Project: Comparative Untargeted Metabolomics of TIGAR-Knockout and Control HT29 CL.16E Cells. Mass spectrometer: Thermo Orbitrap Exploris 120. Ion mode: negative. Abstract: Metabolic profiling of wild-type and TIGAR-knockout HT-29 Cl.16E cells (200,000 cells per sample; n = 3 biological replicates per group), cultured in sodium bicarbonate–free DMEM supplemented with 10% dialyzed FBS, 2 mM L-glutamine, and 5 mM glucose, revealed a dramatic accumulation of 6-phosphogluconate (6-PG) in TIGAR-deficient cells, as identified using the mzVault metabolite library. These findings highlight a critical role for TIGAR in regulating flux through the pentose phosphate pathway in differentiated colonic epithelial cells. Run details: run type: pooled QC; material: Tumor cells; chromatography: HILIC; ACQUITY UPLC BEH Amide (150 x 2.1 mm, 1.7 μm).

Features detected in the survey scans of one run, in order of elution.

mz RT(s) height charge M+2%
532.0812 214 1.4e7 1 6
254.0800 214 9.8e6 - -
535.0808 214 9.1e6 1 -
110.9758 214 8.1e6 - -
344.0551 214 7.9e6 1 -
334.0529 214 7.8e6 1 -
276.0662 214 7.7e6 - -
86.0247 214 7.5e6 - -
307.1123 214 7.4e6 1 -
203.0871 214 7.2e6 - -
80.9651 214 5.6e6 - -
460.0960 214 5.5e6 - -
272.1252 214 4.8e6 - -
341.0112 214 4.8e6 - -
95.9761 214 4.5e6 - -
161.0091 214 4.4e6 - -
304.0369 214 3.7e6 - -
191.0197 214 3.5e6 - -
437.2137 214 1.6e7 1 -
78.9589 214 3.9e6 - -
372.1059 215 3.1e7 1 -
459.0589 215 6.9e6 1 -
427.0690 215 6.8e6 1 -
75.0087 215 3.8e6 - -
76.9700 215 3.6e6 - -
152.9958 215 2.5e8 1 1
78.9590 215 1.6e7 - -
328.9810 215 7.9e6 - -
112.0404 215 7.8e6 1 -
252.9211 215 3.6e6 - -
165.0193 216 2.0e7 1 -
121.0295 216 1.2e7 1 -
462.0586 216 9.2e6 1 -
308.0558 216 5.9e6 1 -
76.9700 216 5.4e6 - -
332.0923 216 4.1e6 - -
121.0296 217 5.5e6 1 -
94.9806 218 1.2e7 - -
76.9700 218 5.5e6 - -
275.0344 218 4.4e6 - -
211.0013 218 4.5e7 1 1
76.9700 219 5.2e6 - -
146.0459 219 3.4e7 1 -
157.0255 219 4.0e6 - -
116.0354 219 9.4e6 1 -
74.0248 219 4.4e6 - -
183.0663 219 4.1e6 - -
276.0660 220 8.7e6 1 -
135.9451 220 6.2e6 - -
225.0881 220 1.3e7 1 -
273.0666 220 9.4e6 1 -
419.0544 220 7.3e6 1 65
227.0674 220 6.5e6 - -
177.0405 220 6.0e6 - -
652.0327 220 5.0e6 1 -
245.0780 220 4.0e6 - -
398.1040 220 3.6e6 1 37
87.0087 220 3.6e6 - -
125.0164 220 3.6e6 - -
198.0327 220 6.3e8 1 36
181.0062 220 7.1e7 1 34
162.0561 220 4.6e7 1 -
72.0091 220 1.1e7 - -
654.0294 220 7.0e6 1 52
229.0831 220 6.3e6 - -
210.0327 220 5.5e6 1 37
118.0663 220 3.7e6 - -
185.0568 220 3.5e6 - -
137.0164 221 4.8e6 - -
258.0555 221 4.6e6 - -
202.0788 221 1.8e7 1 -
128.0354 221 3.9e8 1 1
135.0299 221 6.4e7 1 -
261.0286 221 1.0e7 1 -
75.0088 221 7.1e6 - -
89.0244 221 7.0e6 - -
203.0870 221 5.1e6 - -
237.0915 221 4.8e6 - -
349.0567 221 3.9e6 1 32
279.0603 222 7.8e6 - -
301.0567 222 9.8e6 1 -
288.1202 222 5.9e6 1 -
332.0924 222 3.9e6 1 -
515.1024 223 8.7e7 1 9
72.0091 223 6.3e6 - -
289.0613 224 1.8e7 1 4
214.0293 224 4.9e6 1 -
218.1034 224 4.7e6 - -
224.0677 224 4.2e7 1 1
119.0170 224 5.0e6 - -
94.9806 224 1.2e7 - -
306.0403 225 9.6e7 1 5
180.0779 225 6.3e6 1 -
290.0454 225 5.7e6 1 -
111.0200 225 4.1e6 - -
225.0517 225 2.0e7 1 1
203.0674 225 4.9e6 1 -
295.0243 225 3.9e6 - -
287.0526 225 3.8e6 - -
516.0860 226 9.4e6 - -
76.9700 226 5.5e6 - -
89.0244 226 3.8e6 - -
259.0130 227 7.7e6 1 6
504.0863 228 5.2e6 1 10
119.0170 228 4.5e6 - -
218.1034 230 1.2e7 1 -
307.0243 230 1.0e7 1 4
518.1020 231 3.0e7 1 9
352.0450 231 6.5e6 1 5
119.0170 232 5.5e6 - -
76.9700 232 6.7e6 - -
218.1034 233 9.0e6 - -
94.9806 234 1.4e7 - -
94.9806 236 1.4e7 - -
76.9700 236 7.0e6 - -
119.0170 238 5.5e6 - -
94.9806 238 1.5e7 - -
306.0488 240 1.2e7 1 -
309.0398 240 7.2e6 1 -
227.0674 240 7.0e6 1 2
119.0170 240 5.2e6 - -
521.1017 240 4.4e6 1 -
253.0466 240 1.6e7 1 2
287.0344 240 4.3e6 - -
211.0013 240 4.3e6 1 -
305.0450 241 1.1e8 - -
164.0717 241 8.9e6 1 -
307.0407 241 4.8e6 1 -
76.9700 241 6.6e6 - -
256.0939 242 8.1e6 1 -
244.0827 243 3.5e6 1 -
387.1074 243 2.0e7 1 -
499.0512 243 1.7e7 1 20
94.9806 243 1.4e7 - -
749.0806 243 7.9e6 1 33
624.0660 243 7.2e6 1 27
374.0362 243 6.8e6 1 15
874.0951 243 5.6e6 1 40
119.0170 243 4.8e6 - -
79.9573 243 4.5e6 - -
124.0074 244 2.0e8 1 4
249.0220 244 1.5e7 - -
79.9573 244 4.4e6 - -
271.0041 245 5.6e6 1 -
184.9612 246 1.7e7 - -
298.0700 246 7.4e6 1 38
76.9700 248 7.2e6 - -
213.0170 248 4.3e6 - -
94.9806 250 1.5e7 - -
245.0431 250 3.8e7 1 2
143.0462 250 7.4e6 1 -
182.9641 250 5.2e7 - -
320.0559 250 4.1e7 1 4
304.0609 250 2.4e7 1 3
233.0779 250 6.6e6 1 -
269.0546 250 4.3e6 1 -
124.0074 251 4.8e7 1 5
358.0920 251 1.2e7 1 -
271.0041 252 3.7e6 1 9
76.9700 252 7.3e6 - -
76.9701 252 6.0e6 - -
101.0244 253 2.5e7 1 1
145.0143 253 2.3e7 1 1
101.0244 257 2.0e7 1 1
145.0143 257 1.8e7 1 -
286.0603 262 6.7e6 1 6
71.0138 264 4.1e6 1 -
115.0037 264 3.8e6 - -
71.0139 265 3.6e6 1 -
215.0328 265 4.0e6 1 33
218.0670 265 3.8e6 1 -
302.0453 268 1.6e7 1 4
130.0874 268 6.0e6 1 -
562.0921 268 9.9e6 1 9
76.9700 268 7.3e6 - -
117.0194 269 1.2e7 1 1
73.0295 269 4.7e6 1 -
119.0170 271 5.9e6 - -
195.0510 271 5.3e6 - -
336.0509 272 1.2e7 1 5
188.0565 273 8.4e6 1 -
308.0989 276 1.2e7 1 3
147.0300 277 6.7e6 1 -
565.0919 278 1.3e7 1 -
562.0921 278 4.0e6 1 9
76.9700 279 7.4e6 - -
174.0409 279 6.8e7 1 1
114.0197 279 6.2e6 1 -
130.0511 279 6.1e6 1 -
88.0404 279 4.5e6 - -
257.0781 280 4.4e6 1 -
181.0718 283 6.1e6 1 -
76.9700 284 7.6e6 - -
243.0623 285 5.0e6 1 -
302.0453 286 1.6e7 1 4
784.1499 287 6.6e6 1 9
534.0969 288 1.7e7 1 8
254.9912 290 7.6e6 1 -
119.0170 290 5.5e6 - -
133.0143 290 1.1e8 - -
